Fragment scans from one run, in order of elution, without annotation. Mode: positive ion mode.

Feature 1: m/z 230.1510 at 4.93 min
230.152   24
189.017   6
185.079   14
184.073   16
177.037   7
174.074   10
173.080   12
172.073   26
171.144   11
170.043   8
168.077   9
160.069   15
159.065   100
146.060   9
144.042   8
132.957   6
132.078   6
132.042   9
130.059   10
129.068   9
121.085   10
121.048   7
120.044   10
118.057   11
105.030   9
93.055   8
91.048   8
77.917   8

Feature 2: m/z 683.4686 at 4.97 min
578.333   10
552.189   9
537.973   9
536.977   11
528.124   9
491.168   9
435.822   10
402.145   9
389.211   10
387.221   11
369.180   9
355.225   14
354.227   36
353.229   100
353.177   10
353.132   9
352.210   9
335.138   10
334.716   10
313.032   10
293.070   12
291.025   9
267.198   10
263.106   9
235.123   9
229.096   9
177.043   11
172.118   9

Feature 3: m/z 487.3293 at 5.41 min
373.184   4
364.142   3
359.081   3
356.839   3
313.160   3
301.124   3
246.170   5
245.213   3
245.171   28
244.167   100
242.150   28
216.869   3
204.225   3
193.871   4
188.061   4
169.097   3
159.065   4

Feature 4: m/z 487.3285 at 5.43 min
245.172   24
244.208   3
244.167   100
243.156   6
242.152   14
159.065   3

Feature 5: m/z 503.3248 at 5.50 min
459.090   7
398.723   8
394.985   8
375.154   7
374.196   9
368.179   8
335.123   7
321.258   7
321.176   8
320.980   9
313.147   7
269.088   7
261.162   26
260.197   7
260.162   50
250.957   9
245.170   21
244.166   100
243.158   9
221.145   7
213.156   7
205.144   8
185.059   8
160.813   8
159.071   9
148.090   7
64.937   9
56.011   7

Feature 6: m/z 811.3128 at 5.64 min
733.052   6
732.993   6
713.108   6
703.706   7
661.159   6
627.012   7
526.106   6
525.153   7
525.058   7
513.092   8
427.130   14
426.136   15
425.225   8
425.135   100
410.167   13
408.066   6
402.093   7
386.165   7
369.156   7
359.259   6
349.354   8
282.180   6
264.941   9
254.833   7
221.192   7
207.994   9
184.068   7
86.096   7

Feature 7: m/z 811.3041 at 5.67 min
752.528   11
627.524   10
624.058   13
580.797   11
543.867   11
508.890   12
488.238   12
456.929   11
453.182   10
446.854   10
427.131   19
426.146   15
425.135   100
367.268   12
351.893   12
345.220   13
335.210   10
317.100   13
306.861   11
304.977   11
276.129   12
218.956   10
208.001   12
181.027   13
176.068   10
169.100   10
135.000   13
130.057   10

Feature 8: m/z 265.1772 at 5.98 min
250.152   6
224.103   10
222.180   9
222.082   14
220.872   12
212.111   9
210.086   100
209.078   11
208.079   7
198.094   15
197.079   7
196.073   72
184.075   20
183.065   33
179.077   14
172.071   15
159.064   37
158.062   14
133.104   12
132.046   12
130.063   11
95.044   19

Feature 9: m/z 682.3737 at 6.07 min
439.197   3
438.186   6
437.192   8
271.185   19
270.182   90
269.203   4
269.169   25
268.168   100
203.212   4

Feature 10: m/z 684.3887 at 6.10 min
271.187   20
270.183   100
269.169   4
268.167   20

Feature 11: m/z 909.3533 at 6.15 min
907.309   4
508.124   5
500.169   5
499.162   28
498.505   5
497.157   5
496.160   5
495.148   24
493.337   9
492.144   10
491.128   10
490.123   5
490.054   4
489.125   5
474.180   4
471.167   6
458.711   5
439.197   6
438.194   27
437.194   100
436.021   4
397.209   4
334.163   5
247.012   5
184.074   9
170.796   5
158.090   4
110.115   4

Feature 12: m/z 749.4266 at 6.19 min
744.864   9
662.432   8
621.137   9
606.549   10
605.548   16
604.534   9
603.039   9
579.403   9
477.323   10
439.191   12
438.198   27
437.262   10
437.192   100
435.900   8
370.387   8
337.186   8
336.230   9
335.225   11
307.108   10
284.184   11
256.999   10
251.124   9
185.078   9
184.073   10
176.879   8
120.088   11
119.084   8
104.003   9

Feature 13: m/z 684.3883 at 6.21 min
438.182   4
437.193   5
274.268   5
274.193   5
273.199   14
272.199   65
271.187   25
270.184   100
269.735   3
268.170   4
184.076   5

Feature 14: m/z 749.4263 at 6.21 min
714.287   6
632.129   7
606.545   6
605.553   13
604.552   8
552.183   9
527.041   7
452.935   7
439.198   13
438.327   7
438.197   14
437.190   100
343.173   7
341.297   9
335.305   7
335.220   6
335.155   7
303.108   9
300.136   8
277.912   8
264.983   7
208.151   7
206.942   8
200.152   9
187.101   7
184.070   8
135.079   9
119.078   10

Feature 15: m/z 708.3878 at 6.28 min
588.194   13
576.021   13
569.437   10
553.263   10
439.198   10
438.195   39
437.192   100
433.302   11
417.862   11
415.282   9
406.999   12
391.103   10
389.191   16
360.824   10
360.281   10
359.029   9
344.032   10
333.074   18
331.997   9
313.010   11
275.743   10
275.198   10
272.212   11
233.985   11
192.855   11
184.072   11
179.091   11
162.044   10

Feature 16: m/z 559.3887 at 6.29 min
384.842   3
336.887   4
331.132   3
319.228   4
294.962   3
289.196   18
288.194   72
274.200   3
273.201   14
272.235   6
272.199   100
270.182   22
259.158   3
255.084   4
229.063   3
226.032   3
220.061   3
159.064   5
135.003   3
50.972   4

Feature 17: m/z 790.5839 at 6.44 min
778.637   9
684.412   10
649.545   9
640.171   9
605.682   10
605.538   19
543.329   9
530.011   9
438.190   17
415.204   9
379.335   9
371.149   8
364.970   9
361.315   8
337.938   10
233.170   15
217.135   8
186.017   9
185.071   16
184.070   100
176.139   8
175.132   31
168.065   8
164.005   10
163.143   9
135.000   12
118.090   8
117.091   9

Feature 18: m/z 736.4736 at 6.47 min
734.569   14
603.052   10
602.232   10
549.504   10
542.328   11
532.219   12
503.237   11
497.115   9
484.817   11
455.192   12
439.200   19
438.192   28
437.415   9
437.248   10
437.193   100
356.881   9
322.283   12
322.261   16
319.212   10
308.992   10
265.176   9
229.087   9
226.908   10
204.080   14
185.075   20
184.071   65
176.870   10
170.001   9

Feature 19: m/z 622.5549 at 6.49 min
557.145   11
500.352   9
481.414   10
465.025   9
461.213   9
454.137   9
412.923   9
411.127   9
380.948   12
375.974   10
335.162   12
334.984   9
332.308   10
328.258   10
324.272   16
323.276   40
322.346   15
322.269   100
306.823   13
300.287   11
277.008   12
267.977   9
257.040   9
207.131   12
194.112   9
189.184   9
176.062   15
137.106   9

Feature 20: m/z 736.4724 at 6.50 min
734.576   11
643.182   12
626.842   9
599.012   9
579.097   9
546.249   11
542.321   9
439.207   13
438.198   35
438.115   10
437.190   100
435.175   11
399.171   9
323.271   9
322.263   15
261.107   10
253.261   9
249.012   9
234.154   9
227.081   9
186.069   9
185.070   9
184.110   10
184.070   89
139.157   9
132.985   11
125.002   13
104.100   11

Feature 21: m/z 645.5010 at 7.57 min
607.043   3
583.343   3
464.387   3
463.304   4
431.190   3
385.189   4
358.212   3
351.247   3
349.212   4
348.232   6
348.155   3
347.224   7
346.240   24
345.280   8
345.236   100
343.216   12
341.296   3
323.252   5
316.689   3
299.169   3
289.111   4
270.231   4
239.118   4
214.983   4
201.056   3
123.111   3
119.044   4
99.963   4

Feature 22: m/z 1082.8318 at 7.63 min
975.465   7
826.644   6
812.389   7
784.568   16
783.650   7
783.569   59
782.567   100
782.175   8
781.659   6
781.544   13
781.447   8
780.646   6
780.545   26
780.464   6
726.457   6
724.488   9
723.498   7
721.497   6
711.129   6
651.452   6
542.255   6
479.902   6
479.266   5
468.857   8
463.145   6
369.095   8
271.147   6
194.107   9

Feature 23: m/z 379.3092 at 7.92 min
379.309   100
377.309   5
363.323   4
356.216   6
355.211   4
343.216   4
307.202   5
305.042   5
293.236   5
290.156   4
267.193   4
265.257   5
264.257   4
255.093   4
196.094   4
195.094   4
184.076   9
183.085   4
182.120   5
182.078   26
182.052   4
147.078   4
136.113   5
134.043   6
133.083   5
119.079   5
113.012   4
85.074   4

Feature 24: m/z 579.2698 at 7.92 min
579.272   100
510.280   11
489.318   8
434.340   9
429.308   8
408.113   8
395.343   9
395.162   12
393.334   9
367.199   11
356.212   8
343.226   10
322.695   9
311.260   9
297.822   8
278.173   8
246.951   13
202.889   10
199.079   12
193.083   10
184.075   8
176.144   9
174.158   9
162.943   10
159.051   10
156.074   9
141.124   8
119.081   18

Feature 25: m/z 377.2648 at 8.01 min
375.278   23
365.286   20
360.322   17
346.751   24
331.143   18
330.293   27
293.219   18
288.122   21
264.268   18
263.190   18
253.091   24
251.169   26
250.168   18
196.097   25
195.115   26
195.089   37
192.948   17
189.967   16
184.066   22
183.095   31
182.083   100
170.077   20
169.067   15
155.072   25
131.084   21
110.092   22
109.050   21
99.079   18

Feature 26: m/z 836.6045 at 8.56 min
836.600   18
834.588   5
833.581   3
832.594   3
819.587   4
818.594   8
782.568   6
780.559   4
778.593   4
775.557   3
773.513   3
718.499   4
678.465   8
650.526   4
603.532   3
577.522   6
304.970   3
191.127   3
186.078   5
185.073   8
184.071   100

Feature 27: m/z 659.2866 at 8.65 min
659.286   100
657.407   9
639.321   20
593.431   7
583.242   20
582.266   10
582.248   9
526.184   7
521.448   14
517.225   8
475.383   10
434.361   8
394.146   9
392.283   7
384.826   7
369.343   8
307.112   8
302.233   8
277.213   8
253.137   8
239.170   9
222.118   10
197.026   10
184.064   7
151.149   8
147.121   8
107.049   7
95.083   10

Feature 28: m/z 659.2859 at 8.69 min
659.283   100
657.452   11
646.215   15
639.305   16
634.540   12
624.281   13
619.413   13
583.243   15
582.231   17
551.336   12
527.194   11
522.473   14
521.544   13
521.444   17
398.377   12
394.105   11
393.082   27
368.740   12
311.264   14
292.263   13
221.221   10
184.071   11
163.143   13
161.126   10
149.088   10
124.017   11
121.061   10
47.990   13

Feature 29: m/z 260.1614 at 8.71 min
260.160   38
258.278   6
258.141   7
245.059   5
242.084   7
227.096   7
203.091   7
201.135   6
189.096   8
188.071   6
184.094   6
183.084   10
175.143   5
175.060   100
174.218   7
162.048   5
161.048   10
159.096   6
147.107   7
147.063   17
146.054   35
144.077   9
141.186   11
138.920   6
135.088   9
118.049   5
109.074   8
91.113   4

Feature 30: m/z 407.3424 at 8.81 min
407.341   100
369.394   7
368.306   8
360.187   7
290.283   7
283.037   6
265.272   7
264.259   8
252.159   9
246.097   9
195.086   9
184.071   9
182.081   10
170.993   8
169.098   8
154.959   7
154.101   8
149.051   8
137.127   7
136.962   7
124.110   8
121.082   16
120.928   7
120.079   9
110.097   6
104.958   6
104.098   7
87.097   6

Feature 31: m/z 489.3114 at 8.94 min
489.310   100
477.197   3
460.377   3
451.371   3
438.727   3
403.257   3
389.752   3
363.167   3
348.263   3
348.018   3
343.210   3
335.753   3
322.700   3
311.252   4
308.102   3
307.223   3
307.107   5
275.188   4
261.210   4
245.119   4
243.075   3
214.005   3
210.183   5
201.050   3
166.091   3
105.043   4
86.093   3
86.002   4

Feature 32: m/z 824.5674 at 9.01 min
805.599   8
767.435   13
766.917   8
766.493   13
765.498   18
764.522   9
763.590   8
756.549   18
642.491   9
641.559   11
641.519   24
640.594   8
640.506   12
639.548   8
639.492   17
563.546   8
492.239   8
441.104   8
403.186   9
380.297   8
185.067   8
184.070   100
180.869   9
162.951   9
146.981   18
135.125   10
107.847   9
86.089   14

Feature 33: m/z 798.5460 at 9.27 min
795.611   12
783.547   10
780.402   6
698.626   7
659.587   12
658.568   10
655.566   7
654.553   7
637.508   6
561.483   6
539.435   7
301.215   6
264.261   7
204.084   7
195.005   6
185.072   9
184.071   100
171.118   6
146.977   11
144.070   7
138.052   8
126.046   6
125.124   6
110.096   7
109.058   8
105.065   7
83.078   6
67.051   6

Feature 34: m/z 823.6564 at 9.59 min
821.547   11
820.590   13
819.719   8
809.585   9
767.492   8
709.461   11
708.447   8
641.516   10
638.532   8
523.452   8
521.369   8
503.357   9
499.249   8
464.344   8
442.335   13
441.333   30
430.978   8
425.322   12
424.321   22
423.319   100
205.227   7
186.076   15
185.072   13
184.107   7
184.070   44
146.977   9
101.067   7
86.094   8

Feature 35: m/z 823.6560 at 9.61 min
823.654   7
801.569   5
767.528   5
766.497   6
765.496   10
764.583   6
764.499   8
763.491   15
761.578   6
683.581   6
642.507   6
641.509   7
640.493   11
639.487   12
575.495   5
464.341   5
441.329   9
424.402   5
424.324   42
423.467   6
423.322   100
398.715   5
215.187   5
212.075   5
184.070   52
146.980   6
132.101   5
85.929   5

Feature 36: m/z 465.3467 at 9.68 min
463.474   13
424.341   11
423.345   16
423.307   34
421.352   13
419.371   9
406.290   9
405.288   22
403.225   13
391.272   10
378.295   30
377.292   100
368.351   10
360.209   15
354.332   10
335.090   15
304.175   14
279.153   12
268.251   9
266.276   10
255.090   12
231.050   11
215.030   15
185.034   13
171.961   11
170.990   10
112.104   11
109.101   12

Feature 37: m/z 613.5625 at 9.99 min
613.561   100
611.371   9
611.265   8
610.604   8
551.319   8
549.323   8
479.375   10
427.421   12
419.269   8
413.679   15
336.319   16
327.150   9
310.290   8
297.281   9
287.232   8
278.240   8
265.267   11
264.274   9
207.139   10
198.133   8
174.140   10
171.110   8
167.978   9
155.122   8
144.063   12
102.085   11
87.040   10
59.924   10

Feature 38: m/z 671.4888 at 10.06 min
671.487   100
669.592   11
669.464   10
617.494   9
616.519   14
616.447   8
615.502   9
575.470   8
573.483   8
543.366   13
524.514   8
389.230   10
339.293   18
334.206   8
279.201   11
276.226   9
259.201   9
200.162   10
199.156   8
177.090   11
171.108   9
167.981   8
153.094   9
135.114   9
111.114   13
104.104   9
91.047   8
89.055   9

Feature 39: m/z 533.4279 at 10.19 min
533.426   100
531.375   25
531.326   10
530.406   11
492.134   10
491.374   47
430.369   15
395.361   14
379.317   21
378.291   24
365.355   11
349.113   11
344.150   11
336.398   11
313.267   11
295.136   12
292.274   11
282.298   14
265.235   13
264.263   13
239.118   11
229.006   11
226.944   11
196.162   12
196.129   16
154.084   11
103.127   17
101.873   14

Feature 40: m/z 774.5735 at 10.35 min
772.554   9
771.619   6
771.578   8
771.461   5
761.593   5
709.460   8
708.453   20
675.596   5
661.605   9
617.551   5
595.473   5
566.552   5
557.415   5
395.310   5
295.297   5
195.007   7
193.092   6
186.085   6
185.105   5
185.072   11
184.070   100
155.011   5
137.129   5
125.069   5
124.994   7
95.085   7
86.119   5
86.093   8

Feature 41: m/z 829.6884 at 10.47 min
814.672   8
811.690   9
800.577   8
778.037   8
773.491   9
761.491   9
708.460   9
649.381   9
648.607   8
643.423   12
515.375   11
344.136   9
325.195   9
303.986   11
291.222   9
266.994   10
266.296   9
220.127   8
204.144   12
185.075   17
184.106   10
184.072   100
178.115   8
177.112   9
165.109   11
124.998   12
86.091   10
68.012   9

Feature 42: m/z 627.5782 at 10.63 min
627.580   100
625.459   13
568.136   14
556.113   13
536.354   10
474.841   13
468.383   10
461.345   11
389.300   12
382.357   10
341.348   12
328.323   10
325.221   12
324.329   11
313.281   12
312.296   11
309.321   11
309.254   16
264.277   14
253.258   12
217.072   12
195.102   13
183.108   12
177.106   11
173.011   10
137.059   11
104.000   11
89.058   11

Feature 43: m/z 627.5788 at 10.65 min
627.576   100
624.510   10
587.359   9
552.641   10
453.167   9
435.273   11
375.247   10
370.123   10
368.378   13
365.028   12
358.265   9
347.351   12
341.357   10
337.277   12
331.019   11
318.854   10
314.267   9
313.270   14
291.187   9
284.268   9
259.837   9
223.192   13
217.137   9
184.885   12
163.083   11
137.127   12
134.998   10
105.045   12

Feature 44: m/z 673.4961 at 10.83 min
673.502   48
671.544   16
671.487   100
539.875   13
519.444   13
439.374   15
392.253   12
391.243   17
377.210   13
367.434   18
352.252   11
351.249   15
341.303   17
337.271   14
335.219   13
333.215   13
315.200   13
307.880   12
277.215   12
255.044   13
227.130   12
177.107   12
164.003   13
161.129   12
139.090   13
137.139   13
95.086   12
82.939   13

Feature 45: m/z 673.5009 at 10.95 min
673.500   33
671.687   14
671.488   100
655.492   14
653.515   17
643.482   15
630.532   13
584.036   13
490.385   21
424.197   16
411.237   14
392.246   24
391.355   14
391.242   36
389.233   23
351.258   19
335.208   17
333.216   18
333.193   16
305.236   16
303.272   17
278.901   14
239.226   13
227.088   14
207.131   12
203.128   15
184.065   12
151.110   15

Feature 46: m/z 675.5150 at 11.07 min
675.518   100
673.648   13
673.507   42
672.501   11
671.450   14
585.686   14
581.336   14
575.450   12
537.472   14
533.378   16
517.385   12
461.211   13
454.126   13
393.250   13
391.246   13
376.312   11
371.227   13
368.375   15
337.271   14
335.227   13
330.724   13
314.272   16
278.215   14
248.991   12
207.203   12
189.108   19
135.112   12
90.048   12

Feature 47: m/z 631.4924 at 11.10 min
631.491   69
629.479   100
628.584   17
619.027   16
613.470   14
574.484   13
399.329   13
386.343   19
375.237   13
349.167   13
334.303   14
319.229   26
318.278   15
314.272   16
313.272   16
311.248   18
292.235   17
269.250   14
243.231   14
225.229   15
188.063   16
149.133   15
147.118   17
132.097   19
131.030   16
117.088   15
107.079   17
49.062   17

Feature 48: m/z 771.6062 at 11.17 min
771.615   84
768.589   13
756.572   30
756.522   13
726.504   24
725.502   16
711.500   13
631.554   13
628.539   12
627.564   22
606.553   12
547.005   15
441.241   13
429.317   13
314.263   17
310.125   17
267.265   14
244.161   20
221.133   16
204.186   13
195.007   13
185.077   15
184.071   100
164.007   34
162.048   13
131.036   15
109.097   16
86.096   13

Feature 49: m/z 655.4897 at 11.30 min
655.487   100
653.619   7
653.457   8
588.540   7
524.544   9
515.356   9
480.408   7
407.015   8
399.733   7
342.272   10
339.291   9
337.270   10
320.234   7
319.221   7
318.213   7
317.205   12
315.287   7
312.311   7
288.980   12
261.222   8
234.186   7
233.021   7
177.106   8
176.073   8
152.028   7
149.128   7
119.066   9
115.067   9

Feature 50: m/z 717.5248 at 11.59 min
717.535   17
715.646   10
714.670   10
713.744   12
606.562   11
605.549   25
578.517   26
577.743   11
577.570   20
577.513   19
576.508   32
575.501   100
489.495   10
466.363   11
369.924   12
311.255   22
261.222   12
239.240   11
222.109   11
195.002   17
184.074   19
177.159   11
164.007   21
135.114   13
117.085   11
111.114   13
102.095   11
81.068   10

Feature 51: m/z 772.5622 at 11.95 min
772.571   24
769.612   10
755.586   12
710.541   14
644.525   10
631.565   17
631.470   10
629.535   11
628.534   12
627.552   9
596.472   12
532.399   10
508.353   9
490.239   11
488.195   9
467.348   10
448.234   12
391.245   12
365.225   11
358.141   10
266.262   12
263.225   14
222.148   9
185.077   11
184.068   100
184.011   11
164.003   10
86.095   14

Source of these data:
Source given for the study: Homo sapiens
MS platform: maXis
Preparation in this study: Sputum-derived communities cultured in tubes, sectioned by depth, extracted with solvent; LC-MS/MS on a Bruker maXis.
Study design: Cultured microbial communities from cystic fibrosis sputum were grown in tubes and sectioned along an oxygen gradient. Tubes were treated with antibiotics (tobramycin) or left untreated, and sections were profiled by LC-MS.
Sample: material: sputum culture section
Project: 3D WinCF Tubes
